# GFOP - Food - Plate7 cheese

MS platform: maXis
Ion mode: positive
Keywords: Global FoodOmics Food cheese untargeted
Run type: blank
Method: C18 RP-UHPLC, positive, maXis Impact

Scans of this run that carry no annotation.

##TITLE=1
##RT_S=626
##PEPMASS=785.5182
m/z,I
184.0717,4
284.8186,2
359.2017,1
533.3312,3
591.3759,3
739.5095,1
740.0142,1
762.5141,3
763.0187,2
763.5092,2
765.5004,2
785.5155,100
$$$$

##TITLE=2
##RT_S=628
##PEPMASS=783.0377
m/z,I
87.0442,83
284.8193,61
417.2457,55
533.3314,94
591.3736,65
707.4713,59
762.5125,99
763.0048,58
763.0378,75
763.5241,100
$$$$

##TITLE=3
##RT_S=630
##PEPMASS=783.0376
m/z,I
763.0255,100
763.4973,85
$$$$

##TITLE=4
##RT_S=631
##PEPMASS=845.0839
m/z,I
117.0905,1
157.1228,1
175.1353,1
186.1245,2
371.2374,1
503.3169,1
505.3329,1
563.3851,2
679.4556,1
737.5029,1
842.9156,1
843.5719,10
845.0853,100
$$$$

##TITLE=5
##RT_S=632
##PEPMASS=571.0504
m/z,I
563.3730,5
571.0528,100
$$$$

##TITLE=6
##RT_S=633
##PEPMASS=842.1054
m/z,I
117.0918,36
157.1223,35
175.1315,69
215.1471,52
233.1767,32
331.2171,27
389.2607,27
447.2975,100
505.3310,53
561.3648,36
563.3792,41
621.4180,39
622.4211,28
679.4460,27
738.5040,25
$$$$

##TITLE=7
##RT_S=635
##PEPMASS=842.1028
m/z,I
87.0448,71
157.1057,94
215.1435,50
233.1803,72
447.2958,100
505.3396,52
563.3731,70
679.4560,77
815.0472,55
$$$$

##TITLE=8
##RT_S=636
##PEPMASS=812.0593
m/z,I
87.0442,46
200.1218,48
417.2461,73
475.2925,60
533.3315,53
591.3732,47
649.4058,50
765.4986,52
791.4871,64
791.5385,100
792.0353,66
792.5400,61
$$$$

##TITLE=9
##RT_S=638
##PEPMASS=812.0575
m/z,I
117.0905,78
417.2484,77
475.2888,97
533.3397,100
591.3704,90
649.4062,78
650.4182,49
707.4598,74
791.5269,94
792.0308,88
$$$$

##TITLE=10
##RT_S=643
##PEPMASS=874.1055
m/z,I
59.0518,1
99.0780,1
117.0908,1
157.1057,1
175.1361,1
186.1247,2
389.2559,1
447.2896,2
872.5936,10
874.1071,100
$$$$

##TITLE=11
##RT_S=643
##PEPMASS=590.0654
m/z,I
587.5574,8
588.5447,7
590.0672,100
$$$$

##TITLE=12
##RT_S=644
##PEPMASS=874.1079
m/z,I
99.0819,1
117.0940,1
157.1021,1
175.1326,1
186.1255,1
389.2578,1
447.2938,1
505.3380,2
563.3812,2
621.4434,1
679.4608,1
737.5043,1
795.5443,2
871.5615,1
871.6245,2
872.5936,8
874.1060,100
$$$$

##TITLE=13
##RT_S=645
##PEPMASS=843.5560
m/z,I
200.1237,2
319.2154,1
417.2482,2
475.2901,3
533.3212,1
591.3693,2
649.4127,2
707.4589,1
757.5204,1
765.4940,3
821.0555,2
841.5619,1
843.5568,100
$$$$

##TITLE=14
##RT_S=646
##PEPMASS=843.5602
m/z,I
87.0450,2
99.0818,1
157.1234,1
200.1213,2
359.2090,1
417.2453,3
475.2907,2
533.3333,1
591.3688,2
592.3708,1
649.4132,2
707.4454,1
820.5532,3
821.0558,3
841.0950,1
841.5677,1
843.5554,100
$$$$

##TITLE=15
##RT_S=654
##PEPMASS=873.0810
m/z,I
417.2377,1
475.2842,2
533.3252,1
649.4088,3
850.0764,2
870.6016,2
873.0794,100
$$$$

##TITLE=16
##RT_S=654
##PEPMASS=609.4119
m/z,I
282.3157,6
310.3166,5
563.3513,5
609.4107,100
$$$$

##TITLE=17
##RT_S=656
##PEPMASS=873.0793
m/z,I
87.0444,1
157.1225,1
319.2112,1
417.2444,1
418.2458,1
475.2892,1
533.3190,2
591.3713,2
649.4126,2
707.4606,2
708.4495,1
823.5582,1
849.5826,1
850.0898,1
850.5800,1
870.6002,1
873.0804,100
$$$$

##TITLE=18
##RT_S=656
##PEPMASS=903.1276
m/z,I
157.1224,1
186.1284,1
233.1749,2
551.5008,1
563.3750,2
577.5308,1
621.4279,1
679.4437,2
737.5073,2
795.5421,1
815.5472,2
854.5819,1
873.0908,2
901.4429,1
901.6121,9
903.1250,100
$$$$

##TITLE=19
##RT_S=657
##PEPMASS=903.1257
m/z,I
117.0906,2
186.1242,1
389.2641,1
447.2931,2
505.3421,1
563.3798,1
577.5270,1
578.5244,1
621.4158,2
622.4376,1
679.4492,1
737.5059,1
854.5872,1
872.5801,2
873.0907,1
873.5822,1
901.6047,8
903.1287,100
$$$$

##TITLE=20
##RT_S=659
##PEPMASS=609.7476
m/z,I
117.0910,2
157.1020,1
157.1196,2
282.3156,2
447.2894,2
505.3293,1
554.3681,1
609.7479,100
$$$$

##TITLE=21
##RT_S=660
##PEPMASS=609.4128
m/z,I
282.3192,2
380.2421,3
409.2671,3
447.2947,3
505.3356,2
583.3932,2
609.4133,100
$$$$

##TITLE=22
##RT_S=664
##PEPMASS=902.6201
m/z,I
117.0908,3
157.1243,3
475.2827,3
533.3257,2
551.5041,3
563.3790,3
577.5205,4
591.3787,2
649.4235,2
679.4563,3
765.5130,2
823.5408,2
879.0966,2
902.6161,100
$$$$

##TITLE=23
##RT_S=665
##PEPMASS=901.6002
m/z,I
87.0432,1
99.0808,1
117.0907,1
157.1213,1
203.1277,2
417.2448,3
475.2906,2
476.2936,1
533.3308,2
551.5067,1
577.5176,1
591.3745,2
649.4104,2
707.4587,2
765.4959,1
823.5395,1
879.0873,2
879.5961,1
899.1068,2
901.5986,100
$$$$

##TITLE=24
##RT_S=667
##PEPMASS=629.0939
m/z,I
585.5344,4
626.3042,4
629.0969,100
$$$$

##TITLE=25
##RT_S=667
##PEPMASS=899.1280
m/z,I
87.0458,57
157.1216,44
200.1183,77
417.2534,60
475.2953,34
533.3329,93
577.5242,44
591.3696,82
592.3792,55
649.4144,100
707.4482,65
709.4678,33
765.4980,49
823.5447,54
824.5624,31
878.5977,43
881.5857,55
$$$$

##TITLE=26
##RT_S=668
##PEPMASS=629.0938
m/z,I
409.2674,2
409.7765,2
621.4186,2
626.3017,2
626.3889,3
629.0955,100
$$$$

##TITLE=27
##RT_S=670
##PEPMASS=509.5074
m/z,I
226.2135,8
253.2655,9
254.2481,100
255.2548,13
271.2772,17
281.2995,9
282.2446,6
282.2806,75
283.2806,22
299.3093,23
310.3129,6
507.3302,8
509.5028,7
$$$$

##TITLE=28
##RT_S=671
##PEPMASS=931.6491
m/z,I
244.1635,2
505.3316,1
563.3724,2
577.5148,2
621.4356,2
679.4644,2
737.5042,2
929.1722,2
931.6454,100
$$$$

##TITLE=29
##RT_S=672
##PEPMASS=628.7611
m/z,I
186.1229,1
371.2443,1
389.2495,2
409.2742,1
438.2903,1
447.2719,1
467.3069,1
467.8058,1
496.3294,1
505.3442,1
561.3563,1
563.3762,1
621.4273,2
625.2990,1
625.3927,1
628.7615,100
$$$$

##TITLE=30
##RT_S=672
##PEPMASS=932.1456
m/z,I
157.1251,1
175.1338,1
389.2539,1
447.2958,1
577.5305,1
622.4244,1
795.5487,2
853.5807,1
930.6212,11
932.1485,100
$$$$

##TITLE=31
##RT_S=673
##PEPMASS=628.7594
m/z,I
117.0934,1
313.2025,1
322.2046,1
389.2523,2
409.2660,1
438.2823,1
438.7942,1
447.2878,2
467.3051,2
467.8122,1
505.3321,1
563.3759,1
621.4431,1
625.2977,1
625.3936,1
626.3343,1
628.7600,100
$$$$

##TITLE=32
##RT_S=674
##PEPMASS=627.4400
m/z,I
157.1061,16
389.2494,12
409.2625,18
447.2921,25
448.2963,17
467.3076,14
505.3407,18
542.0043,12
563.3887,14
612.7333,12
621.4195,22
624.0360,100
624.3906,23
625.0355,16
625.3095,17
625.3926,38
$$$$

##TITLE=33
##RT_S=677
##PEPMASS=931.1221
m/z,I
87.0439,2
117.0915,1
157.1228,1
175.1342,1
341.1869,1
359.2051,1
417.2501,2
475.2810,2
533.3278,2
591.3744,3
603.5424,1
649.4233,2
650.4159,1
679.4633,1
707.4484,2
708.4605,1
765.4981,3
823.5432,1
881.5775,2
882.5599,1
908.1163,1
928.1615,1
928.6382,3
929.1395,1
931.1209,100
$$$$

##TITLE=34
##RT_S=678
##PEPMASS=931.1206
m/z,I
87.0441,2
117.0920,1
417.2493,2
475.2921,3
533.3240,2
591.3687,2
592.3752,1
649.4105,1
707.4548,2
708.4628,1
765.5054,2
766.5029,1
795.5420,1
823.5432,1
844.5647,1
881.5709,1
908.1246,1
928.1528,2
928.6474,2
929.1594,1
929.6169,1
931.1224,100
$$$$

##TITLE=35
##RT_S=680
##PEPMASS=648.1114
m/z,I
647.3354,5
647.4315,28
647.7710,23
648.1078,100
648.4406,100
$$$$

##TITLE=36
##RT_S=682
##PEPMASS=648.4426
m/z,I
409.7659,3
447.2968,3
505.3243,3
648.4420,100
$$$$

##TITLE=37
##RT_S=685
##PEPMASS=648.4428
m/z,I
313.1989,1
372.2456,1
380.2496,1
409.2675,1
438.2929,1
447.2924,1
467.3147,1
505.3276,1
583.3969,1
621.4241,1
632.0759,1
648.4432,100
$$$$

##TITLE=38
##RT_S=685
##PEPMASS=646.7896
m/z,I
175.1320,76
186.1225,74
331.2112,60
351.2297,45
389.2458,52
429.2877,52
438.2904,77
438.7881,45
447.2992,74
467.3157,56
496.3278,100
621.4130,44
$$$$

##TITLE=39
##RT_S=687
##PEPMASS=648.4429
m/z,I
273.1716,1
337.1068,1
351.2224,1
352.2276,1
380.7486,1
389.2503,1
409.2688,1
438.2871,1
447.2940,1
496.3252,1
505.3380,2
563.3721,1
621.4196,1
622.4268,1
632.0845,1
632.4211,1
632.7607,1
648.4418,100
$$$$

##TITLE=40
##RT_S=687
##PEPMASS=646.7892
m/z,I
342.2120,31
380.2462,49
380.7496,31
389.2529,100
409.2671,63
409.7691,42
447.2901,76
487.3259,36
496.3316,35
496.8383,34
505.3475,36
563.3734,42
632.0892,60
$$$$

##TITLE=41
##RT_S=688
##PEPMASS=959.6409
m/z,I
99.0793,2
117.0838,2
157.1216,3
244.1672,2
475.2858,2
533.3270,2
591.3819,3
649.4193,2
707.4503,2
765.4979,2
823.5465,2
873.5934,2
936.6379,2
957.6384,2
959.6404,100
$$$$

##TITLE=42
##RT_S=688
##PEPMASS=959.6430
m/z,I
117.0914,2
157.1186,2
186.1248,1
417.2464,2
475.2923,2
591.3768,1
621.4270,1
649.4254,3
707.4619,2
881.5811,3
957.1551,3
957.6644,4
959.6409,100
$$$$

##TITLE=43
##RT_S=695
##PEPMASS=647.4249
m/z,I
423.2639,9
647.4233,100
$$$$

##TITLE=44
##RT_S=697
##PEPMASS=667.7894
m/z,I
648.4365,3
667.7896,100
$$$$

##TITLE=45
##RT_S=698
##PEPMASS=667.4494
m/z,I
438.2847,2
467.3137,2
563.3839,2
621.4182,2
651.4359,4
651.7686,2
667.4515,100
$$$$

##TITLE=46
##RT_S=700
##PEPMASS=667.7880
m/z,I
87.0427,1
311.2935,2
380.7426,1
438.7932,2
475.2926,1
505.3415,2
533.3362,1
621.4155,1
646.9250,1
651.4373,3
651.7695,3
652.1100,2
666.1940,2
667.7889,100
$$$$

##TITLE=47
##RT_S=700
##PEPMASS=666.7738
m/z,I
389.2556,3
418.2468,2
447.3008,3
452.2872,2
475.2868,2
496.3344,3
621.4215,3
651.4351,7
651.7722,4
663.4574,3
666.7733,100
$$$$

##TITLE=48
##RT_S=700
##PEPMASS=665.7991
m/z,I
99.0813,53
136.0605,47
380.2563,40
385.2401,40
389.2546,57
394.2372,42
394.7444,43
400.2564,49
438.2889,49
438.7831,40
447.2903,68
475.2881,41
505.3320,44
510.3347,42
621.4216,60
651.4332,100
651.7728,96
652.1035,55
$$$$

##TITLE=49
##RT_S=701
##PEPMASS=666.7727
m/z,I
117.0903,2
200.1229,2
322.2050,2
380.2495,3
389.2453,3
409.2677,3
438.2872,4
447.2903,2
467.3117,3
475.2923,2
481.3067,2
496.3301,3
505.3345,2
563.3632,2
621.4128,2
651.4363,8
651.7703,8
652.1161,2
652.4389,2
666.7717,100
$$$$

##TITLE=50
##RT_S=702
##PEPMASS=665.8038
m/z,I
186.1265,55
380.2552,30
389.2511,71
447.2951,69
467.3048,60
475.2879,41
481.3040,49
651.4448,100
651.7770,100
652.0911,42
$$$$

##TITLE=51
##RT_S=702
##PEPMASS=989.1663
m/z,I
99.0783,3
200.1257,3
591.3781,3
986.6904,4
989.1666,100
$$$$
